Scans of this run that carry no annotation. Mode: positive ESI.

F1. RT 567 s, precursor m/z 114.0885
113.074:19 114.089:100 114.109:33

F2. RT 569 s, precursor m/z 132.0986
75.223:16 86.099:60 99.508:33 108.515:100 109.516:90 110.515:49 111.032:56 112.281:31 117.520:33

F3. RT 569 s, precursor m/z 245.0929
109.037:72 184.106:68 186.098:80 198.097:100

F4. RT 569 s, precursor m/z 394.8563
90.967:23 132.983:26 178.909:22 198.864:25 226.955:32 247.063:19 265.272:23 325.844:24 367.192:17 393.218:100

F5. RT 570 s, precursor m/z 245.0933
175.964:100

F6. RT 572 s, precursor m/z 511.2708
130.044:30 142.939:100 144.937:32 158.124:16 160.949:33 190.903:20 208.891:18 398.918:15 469.376:61 470.383:30

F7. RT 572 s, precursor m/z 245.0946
107.967:100 124.083:61 190.148:59 203.096:71 216.138:76 216.166:64

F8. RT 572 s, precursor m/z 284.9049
80.948:100 118.972:31 158.961:32 191.126:25 218.983:29 240.872:32 243.121:38 243.887:33 245.923:43 265.114:33

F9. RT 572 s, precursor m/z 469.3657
135.002:95 176.985:54 288.174:94 300.965:85 333.217:96 342.770:42 362.772:19 364.811:89 367.186:100 451.461:76

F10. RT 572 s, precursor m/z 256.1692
191.177:13 239.147:100 240.145:10 241.159:9

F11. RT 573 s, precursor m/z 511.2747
142.938:100 144.929:3 158.958:3 160.947:19 183.963:3 216.919:4 327.221:3 469.381:3 470.377:3 511.278:16

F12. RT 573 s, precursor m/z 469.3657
216.918:100 243.077:67 245.038:74 370.806:76 400.809:69 402.479:97 408.244:59 420.785:22 422.717:69 447.959:68

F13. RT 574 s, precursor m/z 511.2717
142.938:100 144.931:13 160.949:43 184.892:8 190.909:9 218.921:18 261.255:7 282.271:8 363.060:7 470.365:10

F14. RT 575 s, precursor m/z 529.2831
142.935:100 158.918:11 158.966:15 190.906:22 198.024:13 226.945:12 314.141:14 511.248:14 511.286:52 512.282:22

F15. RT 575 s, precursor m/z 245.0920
144.981:100 148.850:20 158.964:100 204.112:98

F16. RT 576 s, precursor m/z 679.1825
142.937:100 160.950:29 204.080:34 310.850:96 311.858:23 439.191:24 440.399:26 511.278:82 512.274:40 616.024:28

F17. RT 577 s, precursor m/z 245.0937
107.964:47 117.955:23 124.084:47 131.992:26 158.966:28 162.101:35 172.118:24 175.068:30 175.958:30 245.095:100

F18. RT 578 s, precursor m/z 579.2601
142.936:10 164.919:100 166.928:8 205.042:7 210.928:15 216.918:6 225.885:6 369.347:7 412.759:7 536.981:10

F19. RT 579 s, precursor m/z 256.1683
89.058:27 177.108:18 239.146:100 239.974:4 256.171:22

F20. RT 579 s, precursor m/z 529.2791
142.938:100 160.947:23 177.072:16 226.953:23 248.860:13 340.871:14 369.349:12 510.412:12 511.282:37 523.514:19

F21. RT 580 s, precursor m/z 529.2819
142.937:54 155.998:15 158.961:17 160.949:28 190.899:24 196.864:17 210.921:19 226.950:22 511.286:100 512.287:16

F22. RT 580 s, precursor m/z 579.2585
160.944:7 161.143:10 164.920:100 165.025:7 185.896:9 198.147:7 210.922:26 297.062:7 370.360:7 403.256:6

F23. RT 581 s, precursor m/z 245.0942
80.948:22 97.047:5 107.967:40 124.080:5 176.068:15 199.983:15 245.096:100

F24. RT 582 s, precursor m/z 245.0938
107.966:100 124.088:100 178.892:19 184.896:84

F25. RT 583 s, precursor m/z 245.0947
90.978:42 124.086:100 158.970:57 175.955:41 199.985:51

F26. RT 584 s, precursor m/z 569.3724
164.922:100 200.902:73 202.896:65 226.949:98 270.290:75 334.913:76 345.124:92 354.108:78 400.911:97 506.959:78

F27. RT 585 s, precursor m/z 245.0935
107.968:67 124.089:54 164.000:16 172.069:100 181.968:89

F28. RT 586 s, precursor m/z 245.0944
107.969:91 124.083:94 140.976:79 151.002:71 203.161:100 223.008:85 227.202:55

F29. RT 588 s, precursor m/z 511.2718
142.937:100 158.965:17 227.981:12 254.259:15 262.860:21 270.075:21 315.986:13 438.842:12 507.933:15 511.278:13

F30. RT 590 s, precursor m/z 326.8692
90.976:81 123.941:10 147.996:8 158.963:100 208.912:9 232.017:10 255.116:13 258.894:9 267.126:9 273.169:10

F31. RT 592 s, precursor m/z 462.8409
90.977:37 158.964:95 184.212:16 216.915:17 225.885:22 226.950:100 261.938:19 294.938:15 297.080:17 428.725:18

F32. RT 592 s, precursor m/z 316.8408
80.947:45 90.979:34 146.940:39 241.130:23 272.135:24 314.990:24 315.140:29 315.174:100

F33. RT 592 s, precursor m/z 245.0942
90.974:61 107.964:70 139.091:72 197.972:59 200.848:32 204.139:100 212.085:91 227.192:48

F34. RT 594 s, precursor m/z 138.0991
94.064:23 95.058:25 138.101:100

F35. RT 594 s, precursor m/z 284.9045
82.943:71 114.087:43 147.054:28 149.100:20 216.936:24 217.103:29 234.933:25 279.891:24 279.912:27 283.276:100

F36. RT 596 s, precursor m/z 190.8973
138.958:100 151.115:20 164.116:96

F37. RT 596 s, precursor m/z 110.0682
100.016:12 110.070:100

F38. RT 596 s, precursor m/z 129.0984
128.084:19 128.103:19 129.105:100 129.200:4

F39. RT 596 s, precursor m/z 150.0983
80.948:10 107.059:18 110.101:9 133.075:11 150.101:100

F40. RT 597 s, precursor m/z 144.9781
103.955:20 105.956:3 121.966:100 122.968:2 123.963:7 131.963:8 144.982:63

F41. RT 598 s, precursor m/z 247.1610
124.086:100 125.091:11 148.089:4 163.098:4 166.117:4 175.114:3 189.114:3 191.915:3 206.135:8 207.144:3

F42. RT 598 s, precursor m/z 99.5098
79.018:49 79.996:12 86.939:12 88.022:100 91.031:23 96.011:12 96.988:10 97.009:63 97.029:41 98.005:17

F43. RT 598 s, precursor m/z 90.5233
79.017:73 88.023:100 88.521:15 89.023:20

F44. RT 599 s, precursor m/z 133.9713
76.939:7 114.963:10 115.914:4 115.964:51 115.997:3 116.955:4 119.955:5 126.039:2 127.966:4 133.974:100

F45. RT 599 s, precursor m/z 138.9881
84.926:3 84.961:59 102.970:67 113.956:4 117.998:3 120.981:100 138.991:97

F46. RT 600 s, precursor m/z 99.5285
79.018:50 87.003:9 88.002:12 88.022:95 91.028:17 96.009:20 97.007:9 97.028:100 98.007:11 98.026:12

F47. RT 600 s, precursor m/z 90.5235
79.018:58 79.053:4 79.081:2 87.966:2 88.022:100

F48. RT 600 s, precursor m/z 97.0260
78.994:38 87.004:100 87.033:9

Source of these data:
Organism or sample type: Homo sapiens
MS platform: maXis
This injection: method: C18 reverse phase, ESI positive, maXis; material: facial skin swab; clinical group: healthy; extract: ethanol-water 1:1
Study: Shiseido skin samples
Keywords: skin, beauty products
